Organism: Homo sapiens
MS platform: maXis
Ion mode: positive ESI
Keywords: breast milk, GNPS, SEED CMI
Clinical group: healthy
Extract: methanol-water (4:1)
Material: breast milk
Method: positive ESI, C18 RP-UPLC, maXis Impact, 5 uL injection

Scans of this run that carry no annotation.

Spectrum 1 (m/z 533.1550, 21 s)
182.0336   16; 191.0382   32; 200.0441   21; 242.0525   5; 261.0272   11; 263.0591   26; 272.0662   43; 279.0399   12; 281.0711   25; 282.0741   5; 321.0493   15; 332.0890   5; 344.0860   10; 353.0900   42; 362.0961   100; 363.0983   6; 381.0728   4

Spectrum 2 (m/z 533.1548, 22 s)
182.0333   11; 191.0388   36; 200.0430   21; 242.0533   4; 261.0263   11; 263.0596   20; 272.0644   43; 279.0366   8; 281.0701   21; 321.0508   10; 344.0887   12; 353.0912   32; 354.0933   6; 362.0963   100; 363.0605   5; 363.1003   7

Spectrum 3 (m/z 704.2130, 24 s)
163.0602   13; 325.1127   5; 353.0909   6; 362.0966   28; 365.1049   100; 366.1083   6

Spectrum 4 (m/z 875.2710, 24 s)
353.0897   4; 362.0967   100; 363.0993   7; 533.1522   13; 533.6559   5

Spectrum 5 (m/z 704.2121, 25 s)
145.0492   5; 163.0597   13; 353.0911   6; 362.0966   31; 365.1052   100; 366.1082   6

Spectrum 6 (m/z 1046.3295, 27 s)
163.0599   5; 325.1138   6; 362.0966   100; 363.0984   7; 365.1035   13; 533.1542   43; 533.6554   16; 534.1544   7

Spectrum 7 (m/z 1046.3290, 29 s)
163.0595   5; 325.1128   8; 343.1221   5; 362.0965   100; 363.0970   9; 365.1077   14; 533.1543   37; 533.6570   20; 534.1512   6

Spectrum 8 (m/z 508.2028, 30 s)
103.0550   5; 120.0808   100; 121.0837   14; 131.0495   9; 149.0578   6; 166.0862   68; 365.1035   10

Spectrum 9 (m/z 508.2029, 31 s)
120.0811   100; 121.0831   9; 166.0859   57; 167.0893   5; 365.1057   10

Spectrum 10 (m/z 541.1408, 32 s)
127.0396   13; 145.0498   18; 198.9691   20; 228.9734   8; 234.9943   8; 271.0427   10; 276.9991   100; 277.0713   8; 278.0012   8; 279.0008   11; 288.9991   14; 295.0153   13; 300.9992   10; 307.0074   8; 337.0199   13; 370.0917   15; 379.0338   32; 397.0407   25

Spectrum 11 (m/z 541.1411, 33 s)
97.0264   9; 198.9695   20; 234.9950   10; 261.0244   12; 275.0035   13; 276.9995   100; 278.0012   10; 280.0462   9; 284.0729   11; 293.0109   9; 295.0142   14; 300.9971   18; 319.0128   11; 337.0242   36; 361.0768   23; 379.0336   32; 397.0437   68; 399.0394   12

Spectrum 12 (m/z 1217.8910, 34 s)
163.0598   5; 325.1139   12; 343.1223   7; 360.1487   5; 362.0959   100; 363.0976   11; 365.1059   17; 366.1391   5; 533.1550   83; 533.6545   34; 534.1581   15; 534.6578   4; 704.2144   8; 704.7098   4; 705.2146   4; 876.2921   9

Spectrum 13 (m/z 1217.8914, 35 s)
163.0601   4; 325.1127   4; 343.1259   15; 360.1520   4; 362.0972   100; 363.1001   6; 365.1039   15; 366.1136   4; 533.1518   73; 533.6562   41; 534.1588   13; 704.2140   11; 704.7233   5; 876.2917   7

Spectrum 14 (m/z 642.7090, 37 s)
182.0325   4; 191.0383   6; 200.0441   5; 202.0385   6; 263.0588   13; 272.0655   19; 281.0743   7; 302.0782   5; 344.0855   8; 353.0927   18; 362.0970   100; 363.1114   4

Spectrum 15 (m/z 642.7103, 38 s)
191.0361   5; 261.0320   12; 263.0609   9; 272.0634   13; 281.0689   9; 301.0901   4; 321.0465   7; 332.0784   4; 344.0854   7; 353.0907   32; 362.0979   100; 363.0988   24; 365.1119   8

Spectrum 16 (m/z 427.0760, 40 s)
124.9868   8; 158.9955   9; 170.9976   8; 182.9908   8; 186.0131   9; 189.0059   30; 191.0361   7; 201.0036   9; 210.0480   7; 219.0164   7; 231.0180   12; 237.0276   22; 261.0289   87; 279.0407   100; 280.0459   17; 297.0562   17; 307.0356   7; 321.0454   18

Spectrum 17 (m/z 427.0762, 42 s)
98.9824   7; 124.9948   8; 170.9959   16; 177.0102   14; 183.0043   7; 185.0140   8; 189.0074   21; 195.0234   9; 201.0064   16; 207.0191   10; 219.0186   10; 226.0353   7; 231.0170   11; 261.0280   83; 279.0398   100; 280.0465   11; 321.0465   12; 362.0922   7

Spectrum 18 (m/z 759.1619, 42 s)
261.0306   29; 279.0409   47; 280.0441   8; 319.0245   6; 321.0517   61; 362.1126   6; 365.0962   6; 391.0402   7; 417.0427   32; 419.0439   7; 435.0565   24; 436.0572   6; 437.0506   7; 438.0635   8; 483.1006   100; 484.1053   17; 603.1439   45; 604.1450   7

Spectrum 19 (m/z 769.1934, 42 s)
261.0262   14; 279.0422   21; 280.0434   10; 307.0289   8; 321.0486   54; 322.0473   8; 365.1017   35; 370.0305   11; 393.0727   8; 400.0477   9; 425.0514   8; 427.0764   49; 428.0689   15; 483.1024   100; 484.1049   19; 603.1396   32; 604.1504   21; 622.0303   9

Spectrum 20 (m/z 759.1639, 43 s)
261.0280   21; 279.0379   61; 280.0440   8; 296.9962   9; 297.0440   12; 321.0479   83; 322.0510   23; 329.0340   7; 393.0767   18; 417.0500   72; 419.0344   7; 435.0583   61; 437.0592   8; 483.0997   100; 484.1002   14; 603.1461   65; 604.1694   9; 723.1802   12

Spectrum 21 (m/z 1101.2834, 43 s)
362.0962   9; 365.1020   18; 417.0475   25; 435.0569   21; 437.0620   12; 483.0996   40; 484.1159   10; 587.5774   7; 603.1412   100; 604.1476   19; 605.1474   12; 663.1481   13; 664.1600   9; 723.1813   20; 724.1912   10; 759.1656   69; 760.1764   10; 761.1643   39

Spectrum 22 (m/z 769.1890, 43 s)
163.0566   11; 261.0324   15; 279.0381   39; 321.0500   59; 322.0440   8; 362.0991   8; 365.1021   16; 381.0715   14; 424.0553   8; 427.0745   36; 428.0758   12; 435.0179   7; 483.1024   100; 484.1047   17; 485.1144   14; 513.1074   6; 603.1462   22; 604.1499   15

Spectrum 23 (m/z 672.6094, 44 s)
104.1070   6; 176.0324   6; 191.0415   19; 251.0611   13; 261.0278   15; 263.0609   17; 272.0652   31; 281.0724   7; 283.0401   6; 310.0318   6; 321.0502   21; 344.0768   6; 345.0969   7; 353.0933   19; 362.0992   100; 393.0793   5; 439.0627   6; 622.0277   7

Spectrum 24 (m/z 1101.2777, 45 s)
279.0334   6; 321.0591   5; 365.1016   11; 417.0466   21; 419.0508   6; 435.0582   30; 435.1282   6; 483.1120   32; 484.1122   8; 603.1451   100; 603.2043   10; 604.1441   30; 604.1983   9; 723.1843   9; 723.2285   6; 759.1580   43; 760.1629   11; 761.1537   8

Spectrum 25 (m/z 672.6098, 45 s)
104.1105   9; 182.0369   11; 191.0411   22; 200.0454   23; 227.0508   9; 249.0108   8; 263.0604   11; 272.0608   22; 273.0739   10; 279.0359   18; 321.0459   12; 344.0835   11; 353.0874   29; 362.0956   100; 363.1016   16; 363.2487   8; 483.1013   9; 622.0266   11

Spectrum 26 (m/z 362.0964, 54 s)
85.0268   29; 97.0304   35; 131.9913   18; 145.0502   32; 152.9836   18; 161.0227   23; 167.0257   20; 170.9942   28; 182.9986   31; 191.0402   87; 200.0421   25; 219.0199   33; 261.0326   49; 263.0602   27; 272.0604   18; 279.0393   100; 321.0485   30; 347.0905   58

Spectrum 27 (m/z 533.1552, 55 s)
182.0312   24; 191.0359   35; 200.0451   39; 219.0180   9; 254.0513   13; 261.0297   23; 263.0611   28; 272.0631   31; 279.0370   13; 281.0700   26; 321.0565   19; 344.0879   18; 353.0897   48; 354.0959   20; 362.0970   100; 363.1051   9; 365.1156   12; 423.0856   8

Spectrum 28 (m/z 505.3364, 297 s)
170.1434   7; 178.9872   9; 194.9823   7; 216.9381   7; 246.9289   10; 263.0050   6; 280.9445   6; 287.9433   7; 295.0104   6; 326.0215   6; 330.9667   9; 331.9317   6; 335.0115   7; 337.8359   7; 337.9054   8; 379.9942   7; 445.0239   7; 505.3336   100

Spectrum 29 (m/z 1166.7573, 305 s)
183.1492   38; 198.1239   20; 211.1453   43; 226.1178   100; 226.1532   26; 260.1053   24; 323.1719   30; 325.1839   21; 327.1657   23; 339.1999   20; 354.1758   22; 436.2529   31; 511.2903   46; 598.2980   34; 624.3723   25; 640.3790   24; 946.5316   20; 1144.6464   24

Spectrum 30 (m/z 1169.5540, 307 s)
183.1499   50; 211.1446   39; 226.1174   100; 257.1256   21; 323.1722   35; 354.1780   17; 408.2596   17; 436.2536   55; 470.2445   32; 511.2842   18; 598.2989   19; 599.3037   17; 624.3676   31; 640.3753   34; 640.8847   17; 697.3724   21; 1015.8254   18; 1059.6202   30

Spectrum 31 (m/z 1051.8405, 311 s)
155.1161   42; 169.1322   30; 183.1479   56; 197.1298   40; 203.1191   77; 211.1443   56; 226.1171   100; 231.1164   22; 323.1732   58; 327.1656   36; 354.1751   24; 436.2540   77; 453.2426   27; 470.2416   26; 511.2893   39; 598.3019   27; 624.3738   46; 697.3712   44

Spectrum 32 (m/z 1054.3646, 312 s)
155.1172   33; 169.1337   27; 183.1487   58; 197.1297   24; 203.1215   56; 211.1418   65; 226.1178   100; 227.1242   24; 231.1169   23; 323.1720   36; 327.1669   32; 354.1778   39; 436.2565   31; 452.2858   21; 507.2223   27; 598.3045   25; 624.3685   46; 836.5189   26

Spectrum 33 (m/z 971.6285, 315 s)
155.1163   38; 183.1495   33; 197.1264   40; 203.1213   37; 211.1440   68; 226.1174   100; 226.1548   26; 227.1214   27; 323.1714   30; 327.1635   29; 354.1772   42; 388.1644   18; 436.2527   30; 511.2864   29; 533.3068   19; 624.3865   21; 697.3776   20; 836.5270   21

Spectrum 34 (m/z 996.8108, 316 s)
169.1335   30; 183.1520   74; 198.1252   34; 211.1452   45; 226.1206   100; 245.1339   21; 252.1092   32; 268.1288   45; 286.1380   32; 354.1771   23; 381.2076   45; 388.1696   24; 399.2310   34; 413.7311   24; 598.3063   23; 624.3718   44; 697.3713   20; 784.4561   21

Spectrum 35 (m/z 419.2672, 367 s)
211.1012   18; 229.1110   23; 247.1220   62; 248.1220   9; 265.1318   100; 266.1366   9; 283.1422   8; 419.2656   4

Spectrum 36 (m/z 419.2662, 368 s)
211.1006   16; 229.1127   13; 247.1218   55; 248.1237   8; 265.1329   100; 266.1337   7; 283.1417   10

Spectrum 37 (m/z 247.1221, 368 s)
96.9932   14; 110.9772   19; 120.0836   14; 125.0910   20; 138.9876   19; 140.9640   21; 148.0850   15; 160.0749   17; 174.9562   15; 185.0414   16; 186.0177   15; 193.0779   14; 199.0468   17; 211.1001   82; 213.1305   15; 221.1226   15; 229.1102   30; 247.1202   100

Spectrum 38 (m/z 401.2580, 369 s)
106.0341   7; 135.9774   5; 155.0105   6; 186.9978   8; 211.0990   5; 214.0084   6; 229.1118   29; 243.9417   5; 247.1193   54; 248.1310   7; 249.1574   7; 265.1331   100; 266.1332   21; 267.1345   5; 283.1451   11; 295.9681   5; 308.9783   5; 327.1873   18

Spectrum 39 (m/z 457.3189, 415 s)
239.1323   11; 257.1431   23; 275.1529   100; 276.1561   15; 293.1626   34; 294.1686   6

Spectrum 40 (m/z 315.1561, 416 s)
112.9713   4; 203.0581   4; 239.1332   14; 257.1437   39; 258.1455   4; 271.0984   9; 275.1527   100; 276.1598   11; 293.1632   35; 294.1676   6; 309.1348   8; 311.1753   6

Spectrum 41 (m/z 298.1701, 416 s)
77.0397   4; 239.1317   19; 240.1397   6; 257.1450   21; 259.1718   4; 275.1523   100; 276.1568   16; 277.1874   11; 279.1548   8; 281.1423   4; 293.1627   33; 294.1661   13

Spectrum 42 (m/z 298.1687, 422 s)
147.1175   5; 165.1272   7; 167.1448   6; 171.1060   5; 239.1304   26; 240.1358   6; 257.1469   27; 258.1479   5; 261.1400   5; 275.0318   6; 275.1518   100; 276.1578   21; 277.1548   5; 277.1903   16; 280.1547   11; 282.2763   9; 293.1639   23; 294.1627   9

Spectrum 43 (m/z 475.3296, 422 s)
239.1276   15; 257.1422   26; 258.1484   5; 275.1548   100; 276.1542   21; 293.1634   30; 439.3083   5

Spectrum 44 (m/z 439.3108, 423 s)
239.1306   12; 240.1342   5; 257.1391   19; 275.1528   100; 276.1546   18; 293.1644   42; 294.1646   10; 311.1762   5; 419.1732   7

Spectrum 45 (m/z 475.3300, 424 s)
239.1303   20; 240.1410   5; 257.1457   21; 275.1532   100; 275.2000   4; 293.1646   42; 294.1697   7

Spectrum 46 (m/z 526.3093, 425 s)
88.0393   13; 98.9823   6; 155.0113   12; 167.9792   14; 173.0214   15; 184.0737   23; 185.9856   9; 216.9825   8; 257.1435   5; 275.1569   5; 310.3122   5; 341.3055   100; 342.3062   22; 342.3434   6; 343.3140   6; 354.2968   11; 465.2313   39; 466.2364   7

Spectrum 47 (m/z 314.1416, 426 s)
105.0336   7; 149.0148   7; 152.0191   8; 178.9380   7; 189.0036   8; 194.9566   9; 200.0748   7; 213.9552   7; 215.9891   8; 239.1320   23; 256.1206   8; 257.1424   25; 271.1014   7; 275.1528   100; 278.1889   7; 293.1651   38; 294.1629   8; 310.1487   7

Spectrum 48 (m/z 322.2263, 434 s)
81.0726   7; 95.0899   8; 109.1095   8; 112.0307   11; 131.0023   20; 149.0125   15; 167.0224   32; 171.0130   8; 223.0494   14; 233.1043   6; 247.2326   10; 267.1654   34; 283.1545   12; 285.1739   23; 301.1656   7; 303.1841   100; 304.1879   14; 304.2515   7

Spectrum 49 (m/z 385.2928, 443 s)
150.9693   6; 179.0490   5; 182.0306   6; 200.9740   5; 224.9428   6; 232.9989   5; 239.1555   6; 249.9785   5; 267.1644   7; 291.1904   5; 295.2690   5; 303.1767   7; 333.0268   5; 385.2906   100

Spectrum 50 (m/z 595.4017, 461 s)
301.2003   6; 317.1787   97; 318.1822   15; 335.1891   100; 336.1934   17

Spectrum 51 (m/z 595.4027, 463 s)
301.2023   4; 317.1790   100; 318.1833   15; 335.1891   83; 336.1909   18

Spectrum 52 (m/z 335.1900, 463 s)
131.0002   10; 136.9884   12; 140.9860   24; 149.0069   9; 156.9867   9; 157.0166   13; 163.0212   8; 167.0011   14; 189.0121   10; 199.0016   12; 225.0423   9; 241.0470   8; 255.0682   10; 317.1776   100; 318.1859   28; 329.1188   9; 333.1628   23; 335.1891   85

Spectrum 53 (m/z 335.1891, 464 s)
128.9833   11; 140.9818   13; 148.9895   7; 157.0162   10; 161.0115   10; 167.0294   9; 170.9953   9; 178.9806   8; 185.0108   12; 189.0077   14; 190.0069   7; 203.0182   9; 245.1114   9; 280.0959   8; 317.1770   100; 318.1818   7; 333.1508   11; 335.1891   92

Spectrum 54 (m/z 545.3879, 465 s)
317.1794   97; 318.1877   12; 335.1892   100; 336.1904   18; 353.2069   4

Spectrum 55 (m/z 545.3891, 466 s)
317.1777   97; 318.1806   23; 335.1897   100; 336.1907   9; 337.1966   13; 429.8222   5

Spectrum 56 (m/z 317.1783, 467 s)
95.0494   6; 124.9913   10; 128.9838   10; 167.9557   8; 171.0319   8; 186.0751   9; 189.0428   8; 195.0718   7; 207.0524   8; 219.1086   7; 229.0826   7; 238.0404   7; 239.0906   7; 245.1148   6; 246.0991   7; 261.1254   11; 276.1106   6; 317.1777   100

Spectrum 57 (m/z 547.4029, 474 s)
155.0012   4; 184.0713   13; 184.9477   5; 293.1778   21; 294.1773   6; 311.1894   100; 312.1870   23; 329.2003   67; 330.2123   10; 331.2075   7; 412.2787   4; 442.3467   4

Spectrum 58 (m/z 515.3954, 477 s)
131.0012   21; 149.0115   10; 167.0234   39; 223.0498   64; 231.1432   66; 240.1552   16; 295.1931   36; 313.2031   32; 313.2733   9; 331.2145   100; 332.2217   20; 349.2277   16; 350.2575   86; 350.7582   36; 351.2607   12; 387.2417   62; 388.2404   15; 405.2565   23

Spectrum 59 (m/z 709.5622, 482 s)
353.2657   100; 354.2711   24; 366.1122   5; 377.2657   4; 379.2825   66; 380.2860   31; 381.2412   5; 495.2411   7; 639.1618   4

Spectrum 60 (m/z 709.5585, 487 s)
353.2671   43; 354.2688   10; 379.2811   100; 380.2838   21
